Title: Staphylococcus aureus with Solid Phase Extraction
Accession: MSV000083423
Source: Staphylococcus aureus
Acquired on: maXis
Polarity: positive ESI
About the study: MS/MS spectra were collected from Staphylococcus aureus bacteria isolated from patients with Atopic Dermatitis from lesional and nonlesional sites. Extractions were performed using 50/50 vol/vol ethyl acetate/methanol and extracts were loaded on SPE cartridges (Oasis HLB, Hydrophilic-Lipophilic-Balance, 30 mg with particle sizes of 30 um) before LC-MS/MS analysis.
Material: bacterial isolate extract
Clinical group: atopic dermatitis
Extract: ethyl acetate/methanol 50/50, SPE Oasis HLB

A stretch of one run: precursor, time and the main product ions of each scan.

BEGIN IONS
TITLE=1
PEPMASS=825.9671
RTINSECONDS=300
210.918 7
250.909 7
256.963 6
337.901 17
431.947 6
561.959 7
562.930 6
581.931 12
711.960 6
825.962 100
END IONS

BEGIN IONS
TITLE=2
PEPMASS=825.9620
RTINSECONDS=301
223.894 8
243.888 12
245.891 17
263.899 20
267.881 9
333.902 9
339.135 9
537.104 10
637.861 9
825.966 100
END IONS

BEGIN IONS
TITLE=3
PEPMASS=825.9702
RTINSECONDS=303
226.886 4
245.894 5
339.897 5
581.935 5
583.913 6
693.862 5
747.012 4
809.040 5
824.364 6
825.965 100
END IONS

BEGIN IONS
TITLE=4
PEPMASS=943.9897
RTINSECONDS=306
332.078 14
339.237 9
357.212 9
479.486 13
725.145 11
776.549 8
781.029 11
833.862 8
923.246 8
943.989 100
END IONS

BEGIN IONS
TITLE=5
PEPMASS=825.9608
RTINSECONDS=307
227.910 8
245.887 10
247.883 8
264.877 8
467.912 8
469.932 9
581.929 8
693.952 9
695.930 7
825.965 100
END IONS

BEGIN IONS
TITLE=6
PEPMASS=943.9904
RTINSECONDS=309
199.097 5
342.984 9
392.835 6
443.074 6
586.408 7
588.693 5
706.335 8
816.999 9
863.940 5
943.980 100
END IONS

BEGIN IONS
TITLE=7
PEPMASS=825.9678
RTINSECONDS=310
238.946 4
256.922 6
299.929 5
315.246 4
321.928 5
447.947 5
581.923 4
693.950 12
695.949 4
825.963 100
END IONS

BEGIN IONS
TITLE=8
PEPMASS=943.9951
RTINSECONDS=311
238.120 14
252.972 7
466.837 10
529.162 7
684.920 7
824.890 11
883.017 13
886.951 9
940.035 7
943.995 100
END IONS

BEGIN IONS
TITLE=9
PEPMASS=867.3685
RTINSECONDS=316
156.072 9
185.010 6
253.125 8
257.947 8
439.192 6
452.881 7
453.167 100
454.164 24
455.177 15
805.693 7
END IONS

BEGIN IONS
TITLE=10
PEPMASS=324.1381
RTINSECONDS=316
95.086 52
123.114 47
154.020 34
155.030 72
197.054 39
251.931 40
263.029 48
277.137 100
312.987 38
322.107 31
END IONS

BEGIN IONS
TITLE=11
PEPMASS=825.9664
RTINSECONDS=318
231.080 9
247.872 7
254.904 6
263.904 18
377.912 7
437.194 11
469.916 7
693.935 11
767.967 6
825.963 100
END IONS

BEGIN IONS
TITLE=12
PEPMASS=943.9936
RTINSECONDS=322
244.983 8
318.122 14
421.260 8
425.252 9
447.856 6
675.975 6
731.925 7
737.038 10
789.999 7
943.994 100
END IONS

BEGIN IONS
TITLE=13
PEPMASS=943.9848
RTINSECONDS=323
97.067 10
155.054 14
359.043 10
498.982 11
550.839 4
644.020 8
646.078 5
648.283 6
838.612 4
943.987 100
END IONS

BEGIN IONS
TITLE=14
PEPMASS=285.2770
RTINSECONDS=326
95.082 87
111.117 100
179.179 95
201.192 62
247.922 76
265.246 95
280.073 35
END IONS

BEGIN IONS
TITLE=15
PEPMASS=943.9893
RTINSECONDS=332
203.111 14
214.938 9
217.164 15
398.971 11
415.196 14
524.968 8
590.698 8
594.600 7
788.973 18
943.993 100
END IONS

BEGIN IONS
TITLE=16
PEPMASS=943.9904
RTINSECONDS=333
197.113 11
258.948 13
371.069 9
451.213 8
642.021 10
771.025 9
856.025 7
860.823 10
940.778 7
944.000 100
END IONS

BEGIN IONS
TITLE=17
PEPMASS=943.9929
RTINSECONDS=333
216.988 12
288.142 7
302.825 8
318.982 9
522.170 6
570.100 8
601.215 6
759.462 8
922.681 10
943.988 100
END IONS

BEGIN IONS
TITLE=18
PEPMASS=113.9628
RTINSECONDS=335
103.483 26
113.962 100
END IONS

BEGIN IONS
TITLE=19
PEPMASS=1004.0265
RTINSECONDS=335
187.141 26
200.111 34
286.137 22
303.010 24
478.223 21
483.283 22
587.303 25
943.875 22
943.991 100
945.030 22
END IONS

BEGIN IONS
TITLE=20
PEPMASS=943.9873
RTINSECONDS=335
434.057 12
467.183 9
552.972 13
683.940 14
719.269 14
778.696 9
845.867 10
879.906 10
922.023 10
944.001 100
END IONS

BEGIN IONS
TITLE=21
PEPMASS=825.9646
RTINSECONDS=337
261.915 11
264.894 10
299.918 9
451.913 8
469.928 11
693.958 11
695.867 10
695.938 11
822.028 9
825.965 100
END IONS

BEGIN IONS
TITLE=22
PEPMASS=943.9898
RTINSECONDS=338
299.246 20
383.372 11
435.253 16
448.860 15
471.258 13
489.120 11
743.380 12
921.983 13
940.159 14
943.981 100
END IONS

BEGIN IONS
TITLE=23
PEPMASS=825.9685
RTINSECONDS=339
264.893 6
285.922 8
320.924 6
461.082 7
469.905 7
501.031 9
533.943 9
584.919 10
693.948 8
825.966 100
END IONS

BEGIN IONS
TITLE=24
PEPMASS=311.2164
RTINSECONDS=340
201.125 59
230.136 100
251.084 79
251.112 82
267.145 45
267.206 70
269.087 100
289.023 20
END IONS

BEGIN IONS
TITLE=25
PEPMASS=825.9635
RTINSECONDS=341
133.064 16
229.013 23
238.821 20
307.910 16
335.909 19
337.899 17
345.104 18
406.919 15
787.018 16
825.969 100
END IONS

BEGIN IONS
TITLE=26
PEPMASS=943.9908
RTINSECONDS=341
125.900 10
291.088 12
324.976 10
333.190 13
473.293 19
549.343 13
622.014 11
672.906 14
929.732 12
943.987 100
END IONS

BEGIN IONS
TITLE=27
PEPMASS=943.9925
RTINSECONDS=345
196.045 7
261.102 7
267.119 5
292.910 4
429.931 5
484.941 6
553.287 5
693.401 7
767.504 9
943.988 100
END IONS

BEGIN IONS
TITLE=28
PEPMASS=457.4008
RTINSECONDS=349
102.072 4
255.129 3
282.273 3
283.280 5
380.316 7
396.868 3
398.332 16
399.306 3
437.290 3
457.401 100
END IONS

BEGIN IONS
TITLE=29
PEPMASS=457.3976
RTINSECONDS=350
116.069 7
158.084 10
257.084 7
314.947 7
380.232 5
397.916 11
398.324 10
399.323 6
410.231 5
457.397 100
END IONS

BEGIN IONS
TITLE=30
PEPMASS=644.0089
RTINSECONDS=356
140.064 21
249.266 22
365.137 27
422.062 13
433.110 5
435.125 13
642.396 16
644.011 100
END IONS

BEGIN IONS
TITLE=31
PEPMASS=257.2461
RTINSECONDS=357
82.071 100
89.058 76
117.087 55
167.039 56
168.057 79
196.095 67
197.156 71
230.258 56
251.051 41
END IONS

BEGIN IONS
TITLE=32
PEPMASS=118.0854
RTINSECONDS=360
88.544 3
118.084 100
END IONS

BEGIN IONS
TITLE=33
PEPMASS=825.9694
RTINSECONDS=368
245.891 12
249.947 10
265.897 13
358.888 8
579.941 9
581.932 8
677.876 9
690.961 8
693.955 15
825.964 100
END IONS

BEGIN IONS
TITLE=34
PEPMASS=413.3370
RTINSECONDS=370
91.054 10
117.093 9
119.074 9
159.082 8
171.111 11
189.127 17
308.303 10
396.332 9
411.388 10
413.335 100
END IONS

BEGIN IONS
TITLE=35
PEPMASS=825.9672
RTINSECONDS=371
183.906 12
217.091 10
245.887 13
319.919 13
339.891 18
357.900 12
449.919 13
469.913 12
693.965 15
825.967 100
END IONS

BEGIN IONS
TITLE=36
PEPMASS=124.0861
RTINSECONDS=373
110.014 6
124.087 100
END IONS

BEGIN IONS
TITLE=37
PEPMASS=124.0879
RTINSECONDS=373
84.043 5
113.958 16
114.968 7
124.086 100
END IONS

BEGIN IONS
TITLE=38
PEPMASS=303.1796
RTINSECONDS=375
107.966 18
163.148 14
171.017 18
237.097 28
241.111 16
261.042 10
285.172 9
301.138 10
301.166 11
303.177 100
END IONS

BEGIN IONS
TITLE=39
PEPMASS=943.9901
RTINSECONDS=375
325.154 6
428.841 9
464.779 10
643.991 5
644.042 10
724.942 10
741.273 9
922.026 4
927.227 12
943.991 100
END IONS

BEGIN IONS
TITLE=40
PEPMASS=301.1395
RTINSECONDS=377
181.167 3
231.087 8
236.869 11
299.145 8
301.144 100
END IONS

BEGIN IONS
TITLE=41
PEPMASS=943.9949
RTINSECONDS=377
224.786 5
374.975 10
385.256 14
386.930 6
536.135 8
554.974 6
567.147 15
695.419 6
742.982 5
944.001 100
END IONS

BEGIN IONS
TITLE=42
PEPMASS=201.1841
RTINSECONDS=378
90.099 29
106.049 89
115.979 63
158.971 63
177.974 100
201.188 83
END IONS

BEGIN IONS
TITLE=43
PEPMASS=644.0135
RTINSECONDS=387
279.118 18
364.969 13
586.799 14
600.897 13
625.053 11
640.368 6
640.402 10
644.007 100
END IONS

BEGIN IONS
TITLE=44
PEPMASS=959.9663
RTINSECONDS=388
252.935 15
369.092 20
394.126 24
448.750 14
627.480 18
713.985 16
826.010 19
957.967 26
958.147 14
959.974 100
END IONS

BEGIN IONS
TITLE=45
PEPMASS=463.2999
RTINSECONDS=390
99.988 18
221.953 10
222.060 4
234.919 17
325.264 12
403.151 16
463.295 100
END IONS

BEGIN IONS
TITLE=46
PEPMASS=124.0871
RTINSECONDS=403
115.943 6
124.087 100
END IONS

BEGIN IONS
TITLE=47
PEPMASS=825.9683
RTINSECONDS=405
256.970 13
263.905 20
349.254 12
561.920 13
581.937 14
678.991 10
693.956 13
695.971 10
823.998 9
825.961 100
END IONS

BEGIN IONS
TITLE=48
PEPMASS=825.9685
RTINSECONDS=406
245.897 23
340.254 20
358.890 31
581.916 21
583.894 22
693.958 21
711.940 21
768.304 21
822.018 21
825.958 100
END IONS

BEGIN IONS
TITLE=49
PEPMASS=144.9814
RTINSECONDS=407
115.967 14
121.965 100
126.093 8
131.961 30
144.984 75
END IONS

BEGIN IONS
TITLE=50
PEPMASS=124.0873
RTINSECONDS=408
123.050 18
124.088 100
124.530 4
END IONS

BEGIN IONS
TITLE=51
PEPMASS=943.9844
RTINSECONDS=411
248.883 10
322.261 8
552.800 10
587.201 11
648.668 8
781.013 8
868.410 12
888.455 13
938.929 7
943.990 100
END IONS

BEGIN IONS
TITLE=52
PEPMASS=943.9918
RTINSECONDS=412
251.139 7
289.104 8
491.257 13
497.404 7
651.667 6
665.980 11
691.878 13
778.878 11
847.152 11
943.990 100
END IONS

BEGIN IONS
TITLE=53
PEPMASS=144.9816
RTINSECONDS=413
114.956 12
121.965 100
131.964 26
144.980 97
END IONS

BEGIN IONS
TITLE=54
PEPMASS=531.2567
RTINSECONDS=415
269.186 9
376.144 7
419.015 8
432.248 9
487.253 5
487.296 37
509.985 12
524.095 5
529.212 9
531.262 100
END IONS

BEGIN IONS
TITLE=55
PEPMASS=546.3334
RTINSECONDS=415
263.043 39
319.112 18
372.233 12
375.173 59
376.178 26
431.241 51
432.226 24
487.298 100
488.303 26
509.273 18
END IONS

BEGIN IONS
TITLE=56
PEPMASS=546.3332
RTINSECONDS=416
119.084 13
263.042 36
319.105 21
320.113 27
375.170 40
431.230 29
432.231 25
487.290 100
488.288 53
516.108 13
END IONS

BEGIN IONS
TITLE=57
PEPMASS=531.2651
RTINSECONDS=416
135.098 3
279.932 2
375.168 7
413.272 3
431.227 5
452.929 2
474.204 5
487.308 7
528.251 2
531.261 100
END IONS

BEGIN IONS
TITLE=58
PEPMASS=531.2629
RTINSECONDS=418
234.963 11
305.095 13
313.004 11
365.825 12
375.108 17
375.194 29
449.385 11
515.219 12
516.612 13
531.263 100
END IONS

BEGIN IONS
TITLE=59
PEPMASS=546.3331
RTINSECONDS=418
264.047 21
319.107 28
375.167 54
431.195 13
431.242 21
432.264 14
433.256 16
484.888 14
487.294 100
488.302 32
END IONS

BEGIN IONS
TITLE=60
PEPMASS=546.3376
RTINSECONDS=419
232.919 18
236.968 25
320.111 19
350.985 20
375.179 24
376.176 19
431.238 40
487.286 100
488.293 30
509.297 22
END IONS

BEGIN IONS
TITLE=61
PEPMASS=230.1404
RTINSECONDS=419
95.086 63
183.116 100
191.180 65
END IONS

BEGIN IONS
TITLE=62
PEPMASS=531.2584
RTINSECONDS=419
247.012 9
284.739 7
298.274 15
461.175 8
487.288 7
487.311 8
487.351 7
488.271 6
489.281 9
531.257 100
END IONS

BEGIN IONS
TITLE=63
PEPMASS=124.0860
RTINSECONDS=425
123.962 10
124.033 20
124.088 100
124.498 5
END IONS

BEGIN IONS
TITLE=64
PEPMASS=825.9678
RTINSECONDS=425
167.917 19
243.899 22
250.886 16
261.903 18
263.902 29
266.886 15
583.942 23
586.947 17
823.543 17
825.971 100
END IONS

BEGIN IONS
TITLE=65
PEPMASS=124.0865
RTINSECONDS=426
123.065 8
123.096 5
124.037 23
124.085 100
END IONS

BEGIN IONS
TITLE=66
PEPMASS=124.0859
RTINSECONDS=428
123.633 6
124.087 100
END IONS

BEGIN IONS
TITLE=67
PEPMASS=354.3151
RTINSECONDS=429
117.073 15
165.106 22
188.971 14
251.260 21
267.985 11
293.202 21
313.290 23
331.304 100
352.322 18
354.320 78
END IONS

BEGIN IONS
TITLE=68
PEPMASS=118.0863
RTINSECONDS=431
76.927 17
112.983 22
118.085 100
END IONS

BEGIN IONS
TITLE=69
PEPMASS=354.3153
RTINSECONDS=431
107.961 25
132.100 42
147.083 31
222.054 32
223.082 12
230.148 23
237.039 22
331.301 76
349.308 37
354.312 100
END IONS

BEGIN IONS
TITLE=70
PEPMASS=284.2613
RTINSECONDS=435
103.077 11
111.115 13
112.121 11
137.136 14
167.147 11
207.211 16
243.233 100
244.246 11
247.236 15
261.240 24
END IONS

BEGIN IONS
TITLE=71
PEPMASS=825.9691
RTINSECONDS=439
198.980 16
236.947 12
245.885 22
299.925 10
333.916 10
343.185 10
470.913 13
790.993 11
823.014 11
825.971 100
END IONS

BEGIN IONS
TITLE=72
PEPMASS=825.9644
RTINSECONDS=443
216.987 11
250.915 10
268.877 12
319.927 12
337.845 10
337.893 18
372.881 13
469.853 11
693.941 17
825.967 100
END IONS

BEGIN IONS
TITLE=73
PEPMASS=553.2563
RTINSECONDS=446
117.957 12
223.871 13
265.180 10
320.910 14
358.843 14
381.961 20
489.253 12
550.607 11
551.481 14
553.259 100
END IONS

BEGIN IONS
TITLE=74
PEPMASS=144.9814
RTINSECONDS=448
103.954 11
121.934 4
121.965 100
122.971 6
123.968 6
131.947 8
131.961 9
144.980 63
END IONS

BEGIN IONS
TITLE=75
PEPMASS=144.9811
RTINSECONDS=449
103.953 16
121.966 100
144.980 77
END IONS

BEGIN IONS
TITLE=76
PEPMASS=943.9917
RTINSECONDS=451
193.980 14
203.119 18
217.182 12
269.224 14
312.972 14
326.987 13
370.976 18
457.286 12
493.731 15
943.989 100
END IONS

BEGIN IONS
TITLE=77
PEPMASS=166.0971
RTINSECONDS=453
79.054 18
148.085 20
166.096 100
END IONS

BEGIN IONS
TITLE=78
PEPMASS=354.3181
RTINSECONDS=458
158.093 14
173.138 11
174.132 17
201.167 17
313.205 12
313.287 47
331.297 77
333.295 13
333.312 11
354.316 100
END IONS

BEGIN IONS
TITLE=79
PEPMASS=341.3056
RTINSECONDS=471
101.061 23
105.033 35
209.074 10
339.230 16
341.303 100
END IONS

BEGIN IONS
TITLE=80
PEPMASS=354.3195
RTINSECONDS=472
99.059 29
149.101 31
192.152 25
205.163 28
222.053 26
331.305 100
332.304 48
336.336 25
349.313 30
354.316 74
END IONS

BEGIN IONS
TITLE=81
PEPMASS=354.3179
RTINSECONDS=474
99.068 18
147.082 36
251.275 17
296.274 15
313.279 20
314.294 26
331.297 75
332.323 16
333.301 16
354.314 100
END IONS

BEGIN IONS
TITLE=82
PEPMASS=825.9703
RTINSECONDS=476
248.888 16
274.969 15
341.936 14
354.175 9
380.897 9
413.177 9
470.827 13
693.941 19
823.459 9
825.977 100
END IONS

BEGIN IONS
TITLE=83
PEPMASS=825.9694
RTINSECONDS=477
229.920 12
262.878 10
266.926 10
337.901 19
338.893 12
426.949 12
471.912 12
557.187 11
767.473 15
825.967 100
END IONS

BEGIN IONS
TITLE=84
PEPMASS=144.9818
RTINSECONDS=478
103.957 16
121.966 85
123.962 9
124.023 8
131.967 21
144.980 100
END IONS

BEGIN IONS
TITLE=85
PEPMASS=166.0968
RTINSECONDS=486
125.077 4
166.097 100
END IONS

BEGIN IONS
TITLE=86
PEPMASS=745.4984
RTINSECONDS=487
117.091 12
195.000 100
233.175 13
253.240 14
295.227 11
341.329 13
461.899 15
551.510 38
552.499 15
745.506 83
END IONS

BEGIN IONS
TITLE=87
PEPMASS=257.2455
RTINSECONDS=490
188.087 19
191.999 4
257.244 100
END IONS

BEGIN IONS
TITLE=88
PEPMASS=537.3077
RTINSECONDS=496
133.086 10
164.916 8
165.164 13
281.271 12
282.277 14
299.296 11
369.780 14
491.738 8
492.109 9
537.310 100
END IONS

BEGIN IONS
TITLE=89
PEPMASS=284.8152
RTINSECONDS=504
103.074 64
140.082 19
225.076 100
263.887 95
283.146 64
END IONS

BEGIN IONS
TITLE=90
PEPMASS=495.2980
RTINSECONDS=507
307.153 3
346.784 4
404.452 3
475.327 3
493.235 4
493.284 1
493.525 2
495.301 100
END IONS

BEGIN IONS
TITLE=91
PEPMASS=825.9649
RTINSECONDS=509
175.132 24
176.988 20
198.972 22
252.928 17
254.914 16
299.256 19
355.240 19
560.536 17
561.909 19
825.956 100
END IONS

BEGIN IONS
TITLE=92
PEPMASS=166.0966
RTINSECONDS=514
124.087 25
166.097 100
END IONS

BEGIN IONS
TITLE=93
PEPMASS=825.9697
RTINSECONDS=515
175.133 11
181.081 12
229.003 11
245.106 12
245.882 11
324.082 13
443.917 15
471.912 17
543.968 13
825.974 100
END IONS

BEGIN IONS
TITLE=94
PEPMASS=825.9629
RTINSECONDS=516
210.931 8
261.903 8
263.903 12
308.019 8
365.976 11
446.815 8
570.964 12
581.925 12
583.921 8
825.968 100
END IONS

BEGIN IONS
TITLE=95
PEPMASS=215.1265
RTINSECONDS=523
154.176 19
215.124 100
END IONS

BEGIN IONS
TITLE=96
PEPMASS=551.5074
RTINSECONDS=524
93.070 15
109.108 19
207.205 17
220.099 19
241.996 17
267.126 19
299.309 14
381.302 15
385.123 15
551.504 100
END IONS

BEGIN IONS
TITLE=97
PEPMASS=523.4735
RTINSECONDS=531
190.900 68
196.864 16
226.027 21
272.974 30
354.192 20
503.367 20
508.429 15
521.229 18
521.571 14
523.477 100
END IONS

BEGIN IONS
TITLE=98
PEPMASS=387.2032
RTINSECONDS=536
217.046 22
233.076 39
246.857 18
299.103 18
331.119 18
339.202 18
342.758 21
385.173 24
385.221 17
385.253 100
END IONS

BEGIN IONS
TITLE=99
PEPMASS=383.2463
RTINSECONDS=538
161.039 13
259.126 7
272.124 7
315.209 21
338.326 7
342.225 100
343.227 26
344.217 25
381.306 6
383.244 20
END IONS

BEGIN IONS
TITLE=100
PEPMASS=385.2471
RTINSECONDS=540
215.082 27
315.220 34
317.200 23
338.332 33
342.223 91
343.216 40
344.221 100
345.241 25
363.081 22
383.273 50
END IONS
